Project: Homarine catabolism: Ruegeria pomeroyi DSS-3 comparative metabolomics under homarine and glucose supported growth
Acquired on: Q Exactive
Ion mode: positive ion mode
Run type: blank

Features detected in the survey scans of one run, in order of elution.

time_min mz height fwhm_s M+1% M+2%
11.88 270.118 2.0e4 11 - -
11.88 392.288 1.9e4 51 - -
11.88 587.230 1.7e4 7 - -
11.88 437.102 1.6e4 11 - -
11.88 131.118 1.5e4 164 - -
11.88 462.124 1.4e4 10 - -
11.90 731.303 1.1e5 11 - -
11.90 435.105 5.1e4 16 - -
11.90 395.118 3.9e4 15 - -
11.90 60.067 3.7e4 57 - -
11.90 374.137 2.3e4 7 - -
11.90 124.041 2.2e4 5 - -
11.90 193.134 1.4e4 35 - -
11.91 76.040 3.2e4 14 - -
11.91 370.184 2.7e4 11 - -
11.91 76.076 2.5e4 158 - -
11.91 461.128 2.3e4 13 - -
11.91 319.143 1.7e4 7 - -
11.91 433.103 1.5e4 9 - -
11.91 368.995 1.5e4 10 - -
11.93 111.092 1.3e5 4 - -
11.93 126.103 8.2e4 5 - -
11.93 124.087 7.7e4 4 - -
11.93 117.103 7.7e4 5 - -
11.93 112.087 7.1e4 5 - -
11.93 122.072 6.4e4 4 - -
11.93 156.991 6.2e4 4 - -
11.93 115.087 4.8e4 4 - -
11.93 126.066 4.6e4 10 - -
11.93 129.102 4.5e4 5 - -
11.93 109.076 4.3e4 4 - -
11.93 141.074 3.7e4 24 - -
11.93 100.087 3.7e4 7 - -
11.93 100.051 3.7e4 8 - -
11.93 86.097 3.5e4 12 - -
11.93 136.087 3.1e4 6 - -
11.93 700.166 3.1e4 9 - -
11.93 128.082 3.0e4 8 - -
11.93 99.092 3.0e4 10 - -
11.93 152.082 2.7e4 8 - -
